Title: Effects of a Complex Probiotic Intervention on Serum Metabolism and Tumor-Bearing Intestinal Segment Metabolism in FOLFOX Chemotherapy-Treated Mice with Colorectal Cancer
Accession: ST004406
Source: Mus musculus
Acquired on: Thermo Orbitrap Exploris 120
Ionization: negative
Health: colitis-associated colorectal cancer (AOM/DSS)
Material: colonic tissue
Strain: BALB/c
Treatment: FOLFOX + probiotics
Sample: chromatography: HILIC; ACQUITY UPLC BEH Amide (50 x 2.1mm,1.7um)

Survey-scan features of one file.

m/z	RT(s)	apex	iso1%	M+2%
483.257	20	1.2e6	-	-
1064.820	20	1.1e6	58	-
604.361	20	1.1e6	-	-
716.519	20	7.9e5	-	-
653.543	20	7.8e5	-	-
1066.835	20	7.0e5	-	-
365.266	20	5.8e5	-	-
142.025	20	3.3e5	-	-
1062.805	21	1.3e6	-	-
1036.791	21	1.2e6	60	-
1012.791	21	1.1e6	58	-
1060.792	21	1.0e6	-	-
385.234	21	1.0e6	-	-
98.024	21	9.7e5	-	-
379.223	21	9.6e5	-	-
710.609	21	8.1e5	-	-
459.258	21	7.9e5	-	-
154.036	21	7.4e5	-	-
401.208	21	5.9e5	-	-
1087.810	21	4.2e5	-	-
409.234	21	3.9e5	-	-
628.531	21	2.9e5	-	-
279.257	21	1.3e6	-	-
377.209	21	8.3e5	-	-
708.595	21	7.4e5	-	-
364.210	21	6.9e5	-	-
388.209	21	6.8e5	-	-
366.224	21	6.3e5	-	-
196.977	21	5.9e5	-	-
279.199	21	5.7e5	-	-
298.282	21	3.8e5	-	-
399.219	22	1.4e6	-	-
379.249	22	1.2e6	25	-
572.479	22	1.1e6	-	-
255.254	22	9.0e5	-	-
824.548	22	8.6e5	-	-
423.219	22	7.7e5	-	-
353.208	22	7.3e5	-	-
412.209	22	7.1e5	-	-
343.264	22	6.8e5	-	-
134.894	22	6.2e5	-	-
121.971	22	6.0e5	-	-
182.045	22	5.5e5	-	-
297.152	22	4.6e5	-	-
339.208	22	4.5e5	-	-
1112.823	22	4.5e5	-	-
382.198	22	4.2e5	-	-
311.285	22	4.1e5	-	-
484.259	22	4.0e5	-	-
291.039	22	3.9e5	-	-
258.241	22	3.8e5	-	-
160.040	23	1.5e6	-	-
494.275	23	1.2e6	-	-
427.177	23	1.2e6	-	-
95.952	23	7.2e5	-	-
818.756	23	5.8e5	-	-
510.458	23	5.8e5	-	-
263.022	23	5.2e5	-	-
601.456	23	5.1e5	-	-
582.456	23	4.6e5	-	-
474.260	23	4.5e5	-	-
743.484	23	4.2e5	-	-
174.019	23	3.7e5	-	-
200.049	23	3.7e5	-	-
86.024	23	1.3e6	-	-
112.954	23	1.2e6	-	-
148.040	23	1.1e6	-	-
99.008	23	9.3e5	-	-
206.045	23	9.1e5	-	-
421.257	23	8.9e5	-	-
442.242	23	7.7e5	-	-
213.185	23	7.6e5	-	-
483.439	23	6.9e5	-	-
789.503	23	6.1e5	-	-
507.439	23	6.1e5	-	-
137.010	23	5.1e5	-	-
239.200	23	4.3e5	-	-
160.024	23	4.1e5	-	-
203.045	24	1.4e6	-	-
185.154	24	1.3e6	-	-
100.004	24	1.3e6	-	-
515.302	24	1.2e6	-	-
316.134	24	1.0e6	-	-
401.289	24	8.5e5	-	-
248.079	24	7.5e5	-	-
317.211	25	1.3e6	-	-
761.530	25	9.7e5	-	-
248.055	25	9.2e5	-	-
91.055	25	9.0e5	-	-
204.029	25	6.8e5	-	-
783.515	25	6.4e5	42	-
493.242	25	6.0e5	-	-
477.247	25	1.5e6	-	-
429.248	25	1.3e6	-	-
169.123	25	1.1e6	-	-
369.081	25	6.8e5	-	-
461.273	25	6.3e5	-	-
489.305	25	6.0e5	-	-
795.552	25	3.2e5	-	-
135.045	25	3.0e5	-	-
445.188	25	2.3e5	-	-
208.985	26	1.5e6	-	-
241.072	26	1.3e6	-	-
364.051	26	9.5e5	-	-
413.180	26	8.9e5	-	-
85.029	26	8.8e5	-	-
792.575	26	8.0e5	58	-
457.279	26	8.0e5	-	-
450.357	26	7.0e5	-	-
501.247	26	6.9e5	-	-
175.024	26	5.4e5	-	-
359.221	27	1.4e6	-	-
221.081	27	1.4e6	-	-
313.098	27	8.1e5	-	-
443.173	27	6.2e5	-	-
595.238	27	5.7e5	-	-
210.982	27	4.8e5	-	-
130.087	27	4.1e5	-	-
248.972	27	3.3e5	-	-
818.589	27	1.4e6	-	-
121.040	27	1.4e6	-	-
758.576	27	1.2e6	-	-
435.286	27	1.0e6	-	-
155.107	27	7.1e5	-	-
311.221	27	3.4e5	-	-
822.573	27	3.0e5	-	-
277.082	28	1.4e6	-	-
226.011	28	1.0e6	-	-
173.118	28	9.9e5	-	-
265.180	28	7.1e5	-	-
140.986	28	6.9e5	-	-
226.995	28	5.9e5	-	-
101.060	28	5.0e5	-	-
428.275	28	5.0e5	-	-
297.133	28	4.5e5	-	-
172.957	28	3.9e5	-	-
843.550	28	3.7e5	-	-
116.071	28	2.9e5	-	-
229.143	28	2.7e5	-	-
706.632	28	2.5e5	-	-
845.563	28	2.3e5	-	-
511.303	28	1.8e5	-	-
250.046	28	1.7e5	-	-
409.271	29	1.4e6	23	-
83.025	29	6.9e5	-	-
313.237	29	6.7e5	-	-
365.130	29	6.6e5	-	-
199.133	29	3.9e5	-	-
154.947	29	2.7e5	-	-
219.174	29	2.5e5	-	-
161.045	29	2.3e5	-	-
704.617	29	2.3e5	-	-
117.928	29	2.1e5	-	-
143.991	29	4.4e5	-	-
112.051	29	3.3e5	-	-
159.965	29	2.7e5	-	-
201.112	29	1.7e5	-	-
326.186	29	1.7e5	-	-
174.019	29	1.5e5	-	-
199.022	30	1.5e6	-	-
531.297	30	1.3e6	33	-
948.578	30	6.7e5	56	-
395.045	30	5.6e5	-	-
961.524	30	4.6e5	-	-
239.016	30	4.6e5	-	-
840.955	30	4.0e5	-	-
682.306	30	3.5e5	-	-
244.137	30	3.3e5	-	-
254.990	30	3.2e5	-	-
922.563	30	2.9e5	-	-
181.011	30	2.8e5	-	-
697.281	30	2.2e5	-	-
159.064	30	1.8e5	-	-
612.988	31	1.5e6	-	-
344.985	31	1.4e6	-	-
937.525	31	1.2e6	-	-
416.969	31	1.2e6	-	-
257.027	31	1.1e6	-	-
210.985	31	1.0e6	-	-
666.287	31	9.9e5	30	-
963.540	31	7.6e5	-	-
273.001	31	7.0e5	-	-
946.563	31	6.2e5	56	-
912.523	31	5.8e5	51	-
644.936	31	5.2e5	-	-
974.593	31	5.2e5	48	-
309.986	31	5.1e5	-	-
591.007	31	4.8e5	-	-
952.513	31	4.1e5	-	-
194.989	31	3.9e5	-	-
673.282	31	3.7e5	-	-
686.284	31	3.6e5	-	-
271.006	31	3.2e5	-	-
979.518	31	3.1e5	-	-
976.517	31	2.9e5	59	76
956.547	31	2.9e5	-	-
965.555	31	2.8e5	-	-
423.236	31	2.6e5	-	-
930.528	31	2.5e5	-	-
226.959	31	2.5e5	-	-
699.296	31	2.4e5	-	-
216.943	31	2.1e5	-	-
721.309	31	2.0e5	-	-
954.524	31	2.0e5	-	-
381.263	31	1.8e5	-	-
498.972	31	1.6e5	-	-
229.180	31	1.5e5	-	-
168.102	31	6.8e5	-	-
111.947	31	5.8e5	-	-
335.221	31	5.6e5	-	-
201.996	31	5.6e5	-	-
159.102	31	2.9e5	-	-
955.516	31	2.9e5	-	-
980.546	31	2.5e5	-	-
440.226	31	2.4e5	-	-
312.253	31	2.2e5	-	-
151.006	31	1.7e5	-	-
485.972	31	1.5e5	-	-
79.957	32	1.5e6	-	-
174.055	32	1.4e6	-	-
106.041	32	1.3e6	-	-
538.081	32	1.2e6	-	-
109.040	32	1.1e6	-	-
207.050	32	7.1e5	-	-
175.024	32	6.5e5	-	-
217.002	32	5.8e5	-	-
201.025	32	5.4e5	-	-
904.562	32	4.0e5	-	-
315.253	32	3.8e5	-	-
127.076	32	2.5e5	-	-
227.128	32	2.3e5	-	-
251.999	33	5.8e5	-	-
185.117	33	4.3e5	-	-
939.536	33	3.6e5	-	-
89.028	33	2.0e5	-	-
445.294	33	1.8e5	-	-
137.024	33	1.7e5	-	-
124.971	33	5.4e5	-	-
381.030	33	3.8e5	-	-
142.025	33	3.8e5	-	-
257.077	33	3.6e5	-	-
971.566	33	3.4e5	-	-
497.165	33	3.4e5	-	-
228.992	33	2.1e5	-	-
302.062	34	7.1e5	-	-
193.022	34	6.5e5	-	-
1022.594	34	4.8e5	-	-
416.228	34	3.1e5	-	-
380.251	34	2.6e5	-	-
998.593	34	1.3e6	53	18
353.232	34	1.0e6	-	-
918.592	34	8.2e5	-	-
962.536	34	6.6e5	-	-
132.074	34	4.8e5	-	-
241.071	34	4.0e5	-	-
827.551	34	2.7e5	-	-
871.574	35	1.5e6	58	26
850.594	35	1.2e6	55	-
798.540	35	1.1e6	54	-
848.578	35	1.0e6	58	-
147.011	35	9.0e5	-	-
964.552	35	7.4e5	-	-
896.638	35	7.2e5	61	-
936.521	35	6.9e5	-	-
888.573	35	6.6e5	-	-
996.578	35	5.2e5	57	-
145.086	35	5.1e5	-	-
978.567	35	5.0e5	-	-
743.516	35	4.6e5	-	-
980.581	35	4.2e5	-	-
855.585	35	4.1e5	-	-
966.574	35	3.9e5	-	-
151.039	35	3.2e5	-	-
994.561	35	2.6e5	-	-
917.583	35	2.4e5	-	-
809.505	35	2.1e5	-	-
260.033	35	1.7e5	-	-
114.055	35	1.7e5	-	-
85.837	36	1.5e6	-	-
952.551	36	1.3e6	-	-
940.556	36	1.2e6	-	-
963.568	36	1.2e6	-	-
165.055	36	1.2e6	-	-
83.394	36	1.1e6	-	-
954.566	36	1.1e6	-	-
843.547	36	9.9e5	69	-
744.493	36	9.9e5	-	-
83.281	36	9.2e5	-	-
920.524	36	8.8e5	60	-
935.536	36	8.2e5	-	-
85.948	36	7.0e5	-	-
96.512	36	6.7e5	-	-
86.061	36	6.4e5	-	-
970.560	36	5.9e5	-	-
301.103	36	5.8e5	-	-
83.505	36	5.4e5	-	-
965.585	36	5.4e5	-	-
734.509	36	4.6e5	-	-
810.504	36	4.5e5	-	-
961.552	36	4.2e5	-	-
854.584	36	3.9e5	-	-
86.172	36	3.3e5	-	-
96.624	36	3.3e5	-	-
796.523	36	3.2e5	-	-
187.097	36	2.7e5	-	-
321.090	36	2.7e5	-	-
201.112	36	2.3e5	-	-
201.149	36	2.3e5	-	-
759.514	36	2.1e5	-	-
812.522	36	2.0e5	-	-
282.062	36	1.8e5	-	-
720.494	36	1.4e6	48	-
80.391	36	1.4e6	-	-
928.552	36	1.3e6	-	-
941.583	36	1.0e6	-	-
911.536	36	9.4e5	-	-
922.538	36	7.2e5	50	-
145.050	36	7.0e5	-	-
1100.747	36	6.7e5	55	-
93.398	36	6.2e5	-	-
142.060	36	5.9e5	-	-
915.543	36	5.7e5	-	-
708.494	36	5.5e5	-	-
979.565	36	5.4e5	-	-
972.576	36	5.4e5	52	-
132.048	36	5.1e5	-	-
732.494	36	4.4e5	51	-
930.549	36	4.3e5	-	-
393.226	36	4.0e5	-	-
838.556	36	3.9e5	48	-
285.062	36	3.8e5	-	-
718.478	36	3.0e5	-	-
93.509	36	2.9e5	-	-
424.304	36	2.5e5	-	-
500.287	36	2.1e5	-	-
354.235	36	2.0e5	-	-
199.133	36	1.9e5	-	-
896.525	37	1.1e6	60	21
1074.734	37	8.4e5	75	47
1098.733	37	6.8e5	63	-
956.582	37	6.3e5	-	-
87.838	37	6.2e5	-	-
828.610	37	5.5e5	41	-
233.117	37	5.3e5	-	-
163.025	37	4.8e5	-	-
1102.761	37	4.5e5	82	-
87.614	37	3.7e5	-	-
801.579	37	3.5e5	-	-
87.949	37	2.9e5	-	-
202.090	37	2.9e5	-	-
977.549	37	2.6e5	-	-
183.102	37	2.5e5	-	-
785.504	37	2.4e5	-	-
87.725	37	2.1e5	-	-
93.957	37	2.1e5	-	-
804.611	38	1.2e6	54	-
339.057	38	1.2e6	-	-
85.171	38	1.0e6	-	-
315.195	38	9.3e5	-	-
955.565	38	8.5e5	-	-
180.015	38	8.5e5	-	-
84.723	38	6.8e5	-	-
924.554	38	4.9e5	69	-
85.283	38	4.8e5	-	-
948.576	38	4.7e5	-	-
1118.757	38	3.9e5	66	-
93.845	38	3.7e5	-	-
694.478	38	3.7e5	-	-
84.947	38	3.4e5	-	-
93.621	38	2.3e5	-	-
696.494	38	1.9e5	-	-
397.258	38	1.8e5	-	-
77.837	38	1.7e5	-	-
155.020	38	1.4e6	-	-
533.287	38	1.3e6	32	-
802.596	38	9.5e5	58	-
929.550	38	9.0e5	-	-
307.093	38	8.3e5	-	-
981.581	38	6.7e5	-	-
90.955	38	5.7e5	-	-
535.302	38	5.5e5	33	-
760.488	38	4.8e5	49	-
830.584	38	4.4e5	44	-
736.488	38	3.7e5	-	-
82.057	38	3.6e5	-	-
84.835	38	3.2e5	-	-
90.842	38	3.0e5	-	-
672.495	38	2.3e5	-	-
529.255	38	2.2e5	-	-
455.227	38	2.0e5	-	-
306.251	38	1.9e5	-	-
131.993	38	1.8e5	-	-
975.595	38	1.5e5	-	-
243.008	38	1.3e5	-	-
179.034	39	1.4e6	-	-
329.232	39	7.3e5	-	-
256.076	39	6.5e5	-	-
90.731	39	6.4e5	-	-
300.038	39	6.3e5	-	-
946.561	39	4.8e5	48	-
